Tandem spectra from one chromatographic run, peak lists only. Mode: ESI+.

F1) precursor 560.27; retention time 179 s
(174.10, 35)
(213.13, 44)
(252.42, 35)
(294.90, 37)
(356.89, 37)
(358.96, 47)
(374.23, 38)
(400.24, 34)
(411.77, 41)
(449.51, 43)
(454.79, 58)
(462.02, 41)
(466.86, 38)
(469.80, 45)
(473.93, 44)
(482.44, 36)
(495.51, 48)
(522.31, 39)
(552.83, 35)
(558.24, 56)
(558.76, 35)
(560.27, 100)

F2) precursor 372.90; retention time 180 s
(121.17, 49)
(133.10, 45)
(161.47, 56)
(196.96, 48)
(206.90, 45)
(218.14, 52)
(237.12, 46)
(250.04, 53)
(252.32, 47)
(281.66, 44)
(314.18, 52)
(318.86, 45)
(322.66, 47)
(325.86, 45)
(330.38, 50)
(335.37, 51)
(336.87, 100)
(337.01, 46)
(339.88, 45)
(354.89, 79)
(356.90, 45)
(372.88, 67)

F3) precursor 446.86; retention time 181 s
(156.08, 91)
(164.30, 63)
(192.14, 71)
(196.36, 65)
(198.13, 74)
(213.92, 82)
(224.90, 81)
(263.42, 72)
(277.14, 65)
(281.93, 69)
(290.92, 97)
(314.65, 71)
(336.88, 71)
(340.36, 96)
(349.55, 72)
(349.71, 75)
(390.94, 65)
(408.50, 100)
(439.38, 90)
(443.20, 66)
(445.26, 75)
(447.23, 65)

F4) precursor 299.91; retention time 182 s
(109.10, 60)
(172.89, 46)
(202.10, 48)
(208.93, 45)
(212.92, 46)
(216.00, 50)
(216.98, 52)
(221.93, 45)
(230.63, 47)
(230.93, 59)
(232.00, 50)
(243.63, 58)
(248.10, 46)
(255.64, 58)
(258.91, 57)
(259.11, 52)
(261.64, 100)
(262.14, 56)
(263.43, 52)
(266.14, 56)
(270.92, 45)
(277.57, 54)

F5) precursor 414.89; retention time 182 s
(98.69, 53)
(194.15, 56)
(253.13, 63)
(261.64, 100)
(268.55, 69)
(270.64, 56)
(289.64, 53)
(298.90, 61)
(303.52, 53)
(305.63, 53)
(311.50, 52)
(324.95, 59)
(330.89, 53)
(349.92, 53)
(352.87, 52)
(353.01, 62)
(367.82, 56)
(374.08, 62)
(378.71, 66)
(381.05, 58)
(386.68, 66)
(413.22, 69)

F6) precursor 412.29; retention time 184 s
(125.06, 29)
(158.08, 41)
(161.01, 23)
(183.12, 23)
(198.14, 23)
(221.07, 22)
(227.14, 33)
(261.64, 33)
(271.61, 24)
(280.61, 24)
(281.02, 24)
(293.16, 23)
(311.09, 25)
(321.61, 25)
(322.62, 25)
(337.26, 60)
(338.26, 35)
(347.56, 25)
(355.31, 25)
(369.16, 27)
(403.14, 27)
(412.28, 100)

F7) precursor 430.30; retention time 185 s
(109.07, 22)
(151.46, 23)
(161.16, 33)
(199.16, 24)
(229.16, 21)
(235.96, 22)
(243.64, 32)
(253.21, 21)
(254.09, 23)
(263.11, 22)
(281.18, 23)
(330.49, 28)
(339.68, 25)
(350.85, 24)
(358.59, 22)
(364.34, 22)
(369.59, 26)
(377.07, 23)
(378.80, 23)
(405.65, 25)
(412.28, 100)
(430.29, 42)

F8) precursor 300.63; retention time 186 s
(111.01, 31)
(185.59, 26)
(188.10, 27)
(190.61, 36)
(194.91, 39)
(204.93, 30)
(224.89, 26)
(230.93, 55)
(233.96, 25)
(234.62, 29)
(237.13, 27)
(252.13, 27)
(258.61, 27)
(261.64, 100)
(262.15, 28)
(269.63, 28)
(269.91, 30)
(270.43, 26)
(270.65, 28)
(272.45, 26)
(281.89, 29)
(299.13, 26)

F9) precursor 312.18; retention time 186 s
(98.40, 31)
(141.62, 33)
(175.57, 38)
(201.01, 33)
(212.83, 34)
(222.89, 33)
(232.93, 32)
(248.49, 32)
(251.91, 33)
(260.44, 36)
(260.91, 36)
(261.87, 32)
(266.56, 31)
(270.64, 36)
(273.89, 37)
(276.91, 44)
(281.14, 36)
(281.90, 35)
(291.90, 60)
(294.92, 100)
(299.91, 31)
(300.48, 38)

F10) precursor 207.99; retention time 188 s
(97.99, 38)
(99.00, 45)
(116.96, 34)
(138.96, 42)
(150.92, 41)
(156.98, 40)
(159.94, 39)
(163.96, 34)
(164.89, 44)
(165.94, 39)
(166.96, 59)
(168.92, 38)
(174.98, 43)
(175.96, 43)
(176.94, 42)
(183.05, 56)
(183.98, 37)
(184.97, 100)
(192.96, 35)
(194.91, 38)
(201.37, 41)
(201.96, 38)

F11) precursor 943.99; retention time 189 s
(296.11, 43)
(414.19, 32)
(503.25, 36)
(544.27, 59)
(576.37, 30)
(605.18, 54)
(630.22, 46)
(683.82, 39)
(730.84, 68)
(740.19, 34)
(794.00, 49)
(818.89, 36)
(820.61, 36)
(826.13, 44)
(829.15, 30)
(871.25, 42)
(876.74, 32)
(894.11, 32)
(907.60, 41)
(930.13, 31)
(943.99, 44)
(944.05, 100)

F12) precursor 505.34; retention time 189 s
(204.15, 41)
(239.02, 45)
(241.14, 66)
(303.88, 52)
(304.13, 53)
(330.91, 43)
(359.86, 64)
(372.36, 55)
(382.95, 44)
(384.86, 53)
(388.89, 46)
(409.62, 52)
(410.80, 44)
(428.81, 43)
(441.14, 45)
(443.16, 45)
(444.82, 43)
(454.80, 55)
(457.16, 65)
(464.87, 44)
(466.54, 46)
(505.33, 100)

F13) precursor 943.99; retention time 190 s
(266.18, 14)
(339.20, 19)
(382.21, 19)
(408.98, 23)
(428.17, 14)
(429.14, 19)
(666.88, 26)
(684.29, 19)
(716.03, 20)
(719.60, 30)
(793.98, 17)
(794.64, 13)
(818.87, 13)
(835.02, 28)
(849.09, 30)
(850.62, 16)
(861.71, 17)
(904.88, 13)
(921.75, 25)
(939.75, 14)
(943.99, 100)
(944.11, 17)

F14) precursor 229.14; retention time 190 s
(109.10, 24)
(151.92, 26)
(157.11, 27)
(162.00, 29)
(182.93, 32)
(184.20, 23)
(184.46, 28)
(186.69, 25)
(186.97, 23)
(190.94, 28)
(191.94, 23)
(194.91, 22)
(200.95, 26)
(202.47, 22)
(205.47, 31)
(208.96, 23)
(209.94, 27)
(212.92, 32)
(214.95, 23)
(220.44, 23)
(229.14, 100)
(229.19, 25)

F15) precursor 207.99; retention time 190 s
(95.88, 35)
(120.95, 33)
(125.99, 78)
(126.95, 33)
(132.90, 35)
(133.93, 47)
(134.94, 33)
(138.97, 40)
(162.99, 38)
(166.75, 39)
(166.96, 71)
(172.97, 46)
(174.98, 100)
(175.12, 45)
(177.11, 36)
(177.62, 44)
(182.98, 49)
(184.97, 88)
(187.63, 43)
(188.03, 37)
(198.96, 36)
(202.97, 43)

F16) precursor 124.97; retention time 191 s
(105.95, 32)
(124.98, 100)

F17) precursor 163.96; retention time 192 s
(95.95, 17)
(97.99, 18)
(106.96, 16)
(107.05, 18)
(107.96, 21)
(110.04, 19)
(121.55, 19)
(125.05, 18)
(125.52, 17)
(130.01, 15)
(133.98, 100)
(134.10, 22)
(135.48, 19)
(137.06, 20)
(142.98, 18)
(143.99, 20)
(143.99, 18)
(154.96, 18)
(155.46, 24)
(155.95, 19)
(162.01, 19)
(162.14, 18)

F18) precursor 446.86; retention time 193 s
(195.44, 47)
(258.86, 49)
(264.56, 46)
(295.86, 50)
(308.87, 57)
(309.26, 100)
(312.90, 57)
(328.38, 50)
(329.90, 58)
(344.84, 48)
(376.19, 50)
(379.73, 47)
(386.40, 49)
(386.91, 46)
(386.97, 56)
(398.86, 49)
(412.86, 47)
(418.95, 52)
(424.27, 59)
(426.33, 49)
(430.28, 52)
(431.88, 92)

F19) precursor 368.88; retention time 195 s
(98.98, 62)
(248.47, 46)
(252.39, 45)
(266.91, 50)
(271.93, 52)
(273.42, 60)
(275.14, 51)
(281.90, 55)
(290.90, 52)
(293.87, 52)
(303.91, 46)
(307.41, 55)
(318.60, 53)
(325.09, 54)
(325.56, 100)
(327.89, 56)
(329.24, 50)
(329.90, 67)
(333.86, 56)
(343.89, 48)
(352.14, 53)
(359.98, 58)

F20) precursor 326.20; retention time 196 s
(139.01, 21)
(211.96, 29)
(236.88, 22)
(238.87, 31)
(257.10, 28)
(261.02, 30)
(265.08, 23)
(267.17, 23)
(268.17, 21)
(275.12, 24)
(275.18, 26)
(285.07, 22)
(286.06, 28)
(286.54, 36)
(292.39, 29)
(292.90, 28)
(297.88, 24)
(298.40, 28)
(304.13, 22)
(311.89, 25)
(326.19, 100)
(326.23, 22)

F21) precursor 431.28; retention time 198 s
(109.10, 3)
(143.09, 4)
(186.41, 4)
(289.06, 4)
(313.38, 4)
(325.81, 4)
(335.21, 4)
(337.86, 4)
(355.25, 5)
(358.86, 4)
(360.06, 4)
(370.34, 4)
(381.05, 4)
(401.55, 4)
(405.01, 3)
(414.85, 4)
(415.17, 3)
(419.26, 4)
(426.95, 3)
(429.26, 4)
(431.23, 4)
(431.28, 100)

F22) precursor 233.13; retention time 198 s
(104.96, 42)
(136.10, 40)
(142.98, 41)
(158.11, 40)
(164.93, 51)
(168.93, 40)
(177.94, 41)
(194.92, 40)
(198.93, 56)
(206.11, 43)
(209.95, 49)
(212.47, 52)
(212.96, 58)
(213.16, 49)
(214.92, 81)
(215.11, 40)
(216.94, 51)
(219.98, 44)
(221.93, 46)
(224.13, 72)
(232.93, 100)
(233.13, 51)

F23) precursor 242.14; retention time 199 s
(161.69, 24)
(171.02, 27)
(183.61, 23)
(188.72, 22)
(190.09, 21)
(197.11, 25)
(198.96, 21)
(199.92, 27)
(212.94, 24)
(214.12, 22)
(215.12, 38)
(217.94, 25)
(221.13, 24)
(224.13, 59)
(224.62, 24)
(225.62, 24)
(233.13, 88)
(233.63, 43)
(239.94, 27)
(240.10, 21)
(242.07, 23)
(242.14, 100)

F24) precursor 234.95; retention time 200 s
(149.04, 26)
(156.42, 22)
(169.94, 24)
(184.94, 23)
(187.95, 24)
(192.95, 25)
(198.93, 42)
(203.51, 27)
(205.46, 35)
(207.06, 22)
(210.36, 27)
(211.17, 27)
(215.16, 22)
(216.94, 46)
(218.90, 22)
(220.42, 22)
(222.14, 24)
(224.16, 23)
(231.42, 28)
(233.44, 22)
(234.95, 100)
(235.12, 24)

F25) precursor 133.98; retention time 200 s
(98.96, 16)
(104.38, 28)
(104.53, 40)
(106.97, 37)
(116.93, 22)
(117.21, 6)
(118.07, 36)
(124.97, 39)
(133.96, 43)
(133.98, 100)
(134.12, 22)

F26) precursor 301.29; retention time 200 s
(152.95, 14)
(181.10, 13)
(191.11, 13)
(201.01, 13)
(230.93, 15)
(234.91, 13)
(240.23, 100)
(241.24, 14)
(243.15, 13)
(248.64, 15)
(248.94, 19)
(251.15, 15)
(260.92, 13)
(265.10, 13)
(269.92, 26)
(270.38, 14)
(273.64, 14)
(273.91, 15)
(281.13, 14)
(289.41, 15)
(291.63, 14)
(301.28, 35)

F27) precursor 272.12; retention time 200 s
(97.26, 52)
(166.01, 55)
(187.07, 49)
(214.92, 87)
(217.45, 49)
(219.95, 52)
(220.12, 54)
(223.55, 52)
(239.93, 96)
(240.24, 59)
(242.13, 55)
(244.65, 83)
(247.09, 52)
(248.94, 70)
(249.02, 58)
(252.40, 56)
(252.96, 87)
(252.98, 52)
(253.14, 55)
(253.62, 100)
(254.43, 51)
(267.93, 51)

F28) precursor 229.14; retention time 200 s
(97.04, 20)
(133.49, 19)
(140.93, 24)
(149.94, 21)
(155.92, 19)
(158.31, 19)
(163.01, 23)
(175.93, 21)
(178.11, 23)
(182.93, 22)
(184.97, 20)
(191.94, 20)
(194.08, 19)
(196.13, 23)
(196.93, 20)
(198.56, 21)
(200.94, 20)
(201.45, 25)
(201.96, 21)
(210.96, 25)
(224.95, 22)
(229.14, 100)

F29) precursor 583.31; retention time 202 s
(132.10, 25)
(222.47, 24)
(254.87, 20)
(267.05, 27)
(310.24, 20)
(316.92, 19)
(332.84, 19)
(391.36, 25)
(409.25, 36)
(431.84, 20)
(453.90, 29)
(454.43, 21)
(462.18, 22)
(485.29, 21)
(488.27, 17)
(506.32, 19)
(527.30, 18)
(536.81, 19)
(555.30, 19)
(558.00, 18)
(581.13, 29)
(583.31, 100)

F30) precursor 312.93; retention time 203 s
(186.93, 33)
(187.75, 39)
(189.00, 38)
(204.88, 39)
(224.90, 35)
(232.94, 36)
(245.14, 32)
(248.91, 57)
(253.64, 36)
(258.89, 42)
(264.16, 33)
(270.42, 34)
(270.91, 32)
(274.91, 33)
(276.91, 95)
(293.20, 34)
(294.92, 73)
(295.92, 59)
(297.92, 38)
(301.42, 38)
(308.91, 54)
(312.93, 100)

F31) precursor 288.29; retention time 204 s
(109.10, 41)
(132.57, 40)
(135.54, 46)
(144.08, 43)
(154.96, 45)
(185.31, 40)
(186.08, 40)
(221.98, 42)
(234.22, 40)
(244.64, 81)
(245.14, 45)
(249.90, 41)
(253.64, 100)
(254.14, 70)
(254.24, 40)
(255.14, 75)
(255.44, 43)
(265.41, 40)
(286.18, 42)
(286.27, 54)
(288.19, 45)
(288.29, 82)

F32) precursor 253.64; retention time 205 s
(169.56, 18)
(181.60, 16)
(187.60, 16)
(198.44, 16)
(198.93, 29)
(200.11, 16)
(211.94, 18)
(216.94, 30)
(217.94, 25)
(218.94, 20)
(225.62, 16)
(228.58, 16)
(234.95, 100)
(235.95, 27)
(238.97, 17)
(240.09, 16)
(244.64, 29)
(245.14, 18)
(245.21, 16)
(248.94, 16)
(251.16, 16)
(253.64, 47)

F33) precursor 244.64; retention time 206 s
(109.00, 26)
(163.07, 26)
(172.07, 26)
(173.09, 27)
(173.40, 28)
(182.09, 26)
(182.63, 32)
(187.93, 26)
(192.11, 31)
(194.91, 29)
(195.00, 31)
(201.93, 31)
(202.61, 26)
(218.65, 30)
(224.99, 28)
(230.93, 100)
(231.93, 43)
(235.96, 28)
(241.44, 27)
(242.44, 30)
(243.11, 30)
(244.64, 27)

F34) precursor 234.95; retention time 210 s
(133.07, 25)
(156.62, 22)
(171.11, 22)
(182.94, 26)
(184.56, 27)
(184.94, 24)
(193.14, 28)
(193.95, 25)
(194.95, 42)
(198.93, 30)
(200.94, 33)
(201.08, 25)
(201.95, 22)
(202.96, 28)
(203.44, 27)
(205.46, 25)
(214.46, 22)
(214.91, 33)
(216.94, 38)
(219.96, 25)
(223.43, 22)
(234.95, 100)

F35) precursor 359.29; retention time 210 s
(149.20, 33)
(167.03, 38)
(211.21, 30)
(234.91, 27)
(235.23, 28)
(254.88, 29)
(263.91, 28)
(271.38, 33)
(284.89, 31)
(288.89, 35)
(290.90, 35)
(294.93, 31)
(297.41, 27)
(298.24, 38)
(300.38, 27)
(306.90, 27)
(309.91, 27)
(316.88, 30)
(320.88, 36)
(327.89, 28)
(329.88, 28)
(359.29, 100)

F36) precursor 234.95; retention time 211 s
(121.47, 24)
(165.44, 27)
(165.90, 20)
(178.98, 22)
(185.90, 21)
(186.92, 27)
(186.96, 29)
(192.94, 21)
(193.93, 28)
(200.95, 40)
(202.05, 21)
(205.91, 25)
(209.62, 23)
(211.60, 21)
(211.95, 25)
(213.92, 23)
(214.92, 23)
(216.94, 39)
(218.93, 20)
(223.94, 22)
(232.97, 26)
(234.95, 100)

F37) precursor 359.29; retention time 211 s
(178.09, 52)
(209.08, 64)
(212.93, 60)
(230.85, 54)
(252.88, 52)
(255.87, 57)
(262.86, 51)
(270.88, 60)
(271.92, 100)
(272.11, 56)
(272.88, 63)
(286.98, 61)
(290.90, 70)
(296.88, 73)
(299.87, 56)
(302.90, 55)
(336.21, 56)
(336.26, 62)
(336.88, 50)
(337.21, 57)
(348.05, 55)
(357.24, 63)

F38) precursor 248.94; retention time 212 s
(125.09, 30)
(155.92, 35)
(162.03, 29)
(164.92, 34)
(173.93, 32)
(186.94, 34)
(187.04, 41)
(194.91, 100)
(195.91, 30)
(200.95, 41)
(205.94, 41)
(209.95, 38)
(212.92, 57)
(214.47, 29)
(214.88, 36)
(219.45, 32)
(223.44, 47)
(230.93, 31)
(231.95, 31)
(234.95, 31)
(236.14, 30)
(238.60, 34)

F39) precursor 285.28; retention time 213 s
(115.12, 40)
(118.50, 50)
(192.81, 39)
(198.93, 44)
(208.38, 40)
(216.94, 46)
(233.90, 47)
(234.40, 39)
(242.91, 38)
(248.99, 45)
(252.94, 46)
(258.93, 38)
(260.91, 65)
(261.42, 46)
(261.91, 41)
(262.95, 100)
(269.91, 40)
(270.29, 48)
(275.26, 44)
(275.91, 41)
(282.26, 41)
(285.28, 66)

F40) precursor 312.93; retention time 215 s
(97.05, 33)
(147.28, 32)
(214.92, 61)
(223.47, 32)
(226.91, 30)
(231.57, 33)
(233.90, 31)
(237.91, 30)
(258.89, 34)
(258.90, 30)
(260.91, 36)
(261.93, 31)
(263.07, 29)
(263.57, 39)
(266.25, 32)
(270.92, 30)
(276.91, 69)
(281.90, 30)
(294.92, 100)
(299.22, 30)
(301.40, 34)
(312.93, 47)

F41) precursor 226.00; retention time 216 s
(121.00, 24)
(129.39, 25)
(134.94, 40)
(138.97, 27)
(149.03, 26)
(150.07, 24)
(151.49, 31)
(156.98, 61)
(166.96, 100)
(170.07, 33)
(174.98, 67)
(178.94, 27)
(184.97, 97)
(185.98, 24)
(191.94, 24)
(193.00, 25)
(198.14, 27)
(200.94, 25)
(201.45, 35)
(211.46, 29)
(220.05, 42)
(226.25, 24)

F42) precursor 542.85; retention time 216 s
(273.84, 46)
(359.88, 50)
(361.10, 53)
(386.91, 48)
(392.84, 61)
(403.87, 48)
(410.88, 48)
(417.50, 49)
(428.21, 46)
(428.85, 95)
(446.86, 67)
(476.95, 47)
(480.09, 45)
(480.48, 73)
(483.28, 45)
(483.49, 55)
(486.17, 62)
(489.54, 52)
(496.75, 46)
(498.52, 51)
(501.54, 47)
(507.49, 100)

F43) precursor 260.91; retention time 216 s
(163.96, 57)
(172.97, 61)
(177.12, 48)
(180.95, 56)
(187.43, 59)
(194.44, 71)
(216.94, 51)
(218.62, 54)
(227.11, 79)
(227.61, 57)
(230.93, 89)
(235.94, 44)
(236.12, 50)
(236.63, 57)
(239.47, 47)
(239.93, 100)
(248.94, 48)
(250.90, 48)
(252.41, 46)
(258.95, 49)
(259.17, 47)
(261.14, 48)

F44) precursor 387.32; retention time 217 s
(108.57, 18)
(115.09, 37)
(291.00, 20)
(291.90, 18)
(299.89, 30)
(328.35, 17)
(328.89, 30)
(329.82, 18)
(330.89, 17)
(331.20, 26)
(346.91, 20)
(351.30, 28)
(364.91, 22)
(366.19, 17)
(366.92, 21)
(367.63, 26)
(369.31, 35)
(377.18, 20)
(382.92, 18)
(384.89, 17)
(387.33, 100)
(387.38, 18)

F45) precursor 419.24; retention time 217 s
(179.98, 30)
(234.93, 25)
(289.87, 23)
(299.90, 26)
(309.87, 26)
(310.90, 26)
(321.93, 24)
(323.95, 31)
(329.84, 29)
(332.21, 28)
(334.89, 27)
(353.30, 32)
(355.43, 26)
(360.87, 33)
(373.00, 32)
(376.89, 27)
(382.88, 36)
(390.37, 30)
(400.15, 25)
(400.87, 22)
(408.20, 26)
(419.24, 100)

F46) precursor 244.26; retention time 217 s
(140.20, 22)
(156.43, 23)
(171.56, 19)
(177.91, 23)
(190.12, 25)
(195.47, 27)
(200.64, 26)
(200.94, 25)
(202.04, 20)
(203.92, 25)
(207.45, 20)
(209.65, 19)
(213.93, 20)
(220.91, 20)
(221.92, 20)
(223.93, 23)
(226.25, 20)
(230.93, 32)
(231.45, 21)
(231.96, 31)
(233.13, 22)
(244.26, 100)

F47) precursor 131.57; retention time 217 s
(97.49, 87)
(99.04, 100)
(108.04, 75)
(112.95, 60)
(118.93, 58)
(130.01, 63)

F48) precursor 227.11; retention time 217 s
(120.96, 38)
(161.99, 34)
(164.92, 31)
(166.96, 43)
(172.61, 36)
(173.93, 37)
(174.99, 60)
(175.01, 33)
(184.97, 100)
(186.62, 32)
(187.95, 31)
(191.94, 33)
(196.94, 37)
(200.27, 31)
(202.96, 40)
(204.45, 40)
(207.58, 35)
(207.99, 72)
(208.98, 32)
(209.98, 39)
(214.47, 32)
(215.12, 37)

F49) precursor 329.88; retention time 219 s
(121.65, 44)
(178.84, 51)
(197.80, 54)
(224.43, 65)
(230.25, 44)
(242.92, 44)
(261.11, 41)
(263.88, 44)
(264.96, 53)
(266.93, 41)
(269.93, 55)
(273.14, 46)
(285.40, 41)
(290.90, 43)
(291.90, 56)
(294.93, 56)
(296.95, 57)
(297.90, 100)
(299.90, 63)
(300.39, 51)
(302.13, 44)
(318.18, 44)

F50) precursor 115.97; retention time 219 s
(100.11, 100)
(113.96, 91)

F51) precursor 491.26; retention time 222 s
(97.03, 36)
(150.97, 31)
(261.84, 43)
(326.92, 41)
(341.88, 34)
(344.81, 36)
(374.83, 33)
(392.83, 51)
(410.35, 41)
(411.83, 44)
(414.89, 70)
(415.90, 35)
(421.85, 35)
(428.85, 39)
(430.85, 38)
(432.85, 32)
(443.64, 45)
(447.89, 32)
(448.86, 100)
(450.86, 55)
(460.87, 32)
(481.25, 36)

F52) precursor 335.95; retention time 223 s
(134.94, 44)
(229.94, 47)
(232.46, 48)
(258.90, 78)
(258.99, 42)
(261.87, 51)
(276.87, 44)
(276.91, 100)
(277.89, 49)
(280.07, 45)
(287.05, 48)
(291.90, 49)
(294.92, 46)
(295.95, 46)
(296.92, 43)
(300.92, 48)
(301.96, 56)
(308.90, 86)
(312.93, 70)
(313.97, 44)
(316.04, 41)
(336.23, 42)

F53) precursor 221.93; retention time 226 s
(101.55, 31)
(134.94, 39)
(136.93, 43)
(138.93, 31)
(152.95, 63)
(158.93, 33)
(159.95, 35)
(162.94, 100)
(163.43, 42)
(164.93, 40)
(166.00, 40)
(179.99, 33)
(180.95, 69)
(189.13, 39)
(193.95, 40)
(198.47, 42)
(198.96, 40)
(199.10, 40)
(209.96, 31)
(217.94, 41)
(218.94, 39)
(219.22, 38)

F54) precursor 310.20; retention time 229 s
(146.97, 11)
(156.94, 7)
(172.59, 9)
(203.46, 8)
(216.61, 8)
(216.89, 8)
(235.02, 8)
(240.93, 10)
(255.57, 7)
(258.90, 10)
(269.54, 12)
(269.92, 8)
(276.90, 12)
(279.05, 8)
(286.93, 12)
(287.50, 10)
(290.89, 10)
(293.41, 8)
(294.92, 21)
(302.53, 9)
(310.20, 100)
(310.23, 11)

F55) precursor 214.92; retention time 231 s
(119.44, 37)
(125.98, 100)
(134.94, 37)
(143.06, 36)
(143.25, 37)
(143.98, 48)
(154.65, 34)
(155.92, 50)
(162.96, 38)
(171.46, 47)
(173.09, 42)
(173.93, 44)
(186.96, 37)
(187.95, 46)
(190.60, 39)
(191.94, 90)
(192.45, 35)
(192.94, 43)
(193.94, 39)
(194.44, 37)
(200.95, 40)
(213.15, 37)

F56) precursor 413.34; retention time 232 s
(106.99, 28)
(115.09, 58)
(187.26, 36)
(298.85, 26)
(300.84, 27)
(301.56, 28)
(310.91, 43)
(318.89, 26)
(322.87, 29)
(327.89, 32)
(341.23, 28)
(350.22, 40)
(350.88, 57)
(365.34, 38)
(368.89, 30)
(369.83, 29)
(370.56, 44)
(387.00, 30)
(390.36, 36)
(395.32, 36)
(396.34, 40)
(413.34, 100)

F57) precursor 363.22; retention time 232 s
(143.14, 21)
(184.04, 24)
(240.90, 30)
(268.92, 21)
(272.91, 21)
(276.91, 21)
(277.36, 26)
(285.35, 25)
(296.87, 24)
(300.90, 26)
(301.86, 25)
(304.87, 24)
(305.11, 23)
(308.87, 25)
(321.37, 24)
(321.72, 24)
(339.53, 26)
(345.20, 42)
(348.91, 28)
(357.34, 26)
(358.90, 25)
(363.21, 100)

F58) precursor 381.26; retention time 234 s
(171.09, 22)
(204.07, 20)
(234.85, 19)
(270.93, 22)
(282.84, 23)
(302.83, 28)
(307.00, 23)
(311.87, 26)
(312.91, 23)
(313.20, 19)
(317.66, 20)
(319.37, 27)
(321.88, 22)
(336.87, 20)
(340.11, 22)
(350.89, 29)
(351.00, 23)
(351.87, 27)
(356.89, 21)
(358.07, 19)
(372.04, 23)
(381.26, 100)

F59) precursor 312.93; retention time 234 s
(101.41, 23)
(174.27, 27)
(185.80, 24)
(223.88, 25)
(232.93, 26)
(236.59, 27)
(236.90, 24)
(241.91, 25)
(258.90, 35)
(261.90, 27)
(270.89, 31)
(271.94, 32)
(276.09, 26)
(276.90, 44)
(281.90, 25)
(284.91, 31)
(290.39, 26)
(290.89, 30)
(291.10, 24)
(294.92, 100)
(299.91, 24)
(312.93, 52)

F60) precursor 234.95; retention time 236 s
(96.51, 18)
(135.08, 30)
(138.04, 19)
(160.55, 18)
(162.89, 19)
(164.94, 17)
(169.05, 17)
(169.56, 21)
(181.93, 19)
(191.95, 20)
(198.93, 27)
(200.95, 38)
(201.94, 17)
(203.45, 21)
(205.46, 19)
(206.46, 17)
(215.43, 19)
(216.94, 19)
(230.93, 28)
(231.95, 19)
(232.93, 17)
(234.95, 100)

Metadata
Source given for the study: Montastraea annularis
Mass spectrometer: maXis
Method: maXis
Data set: M annularis microbial community isolates
MassIVE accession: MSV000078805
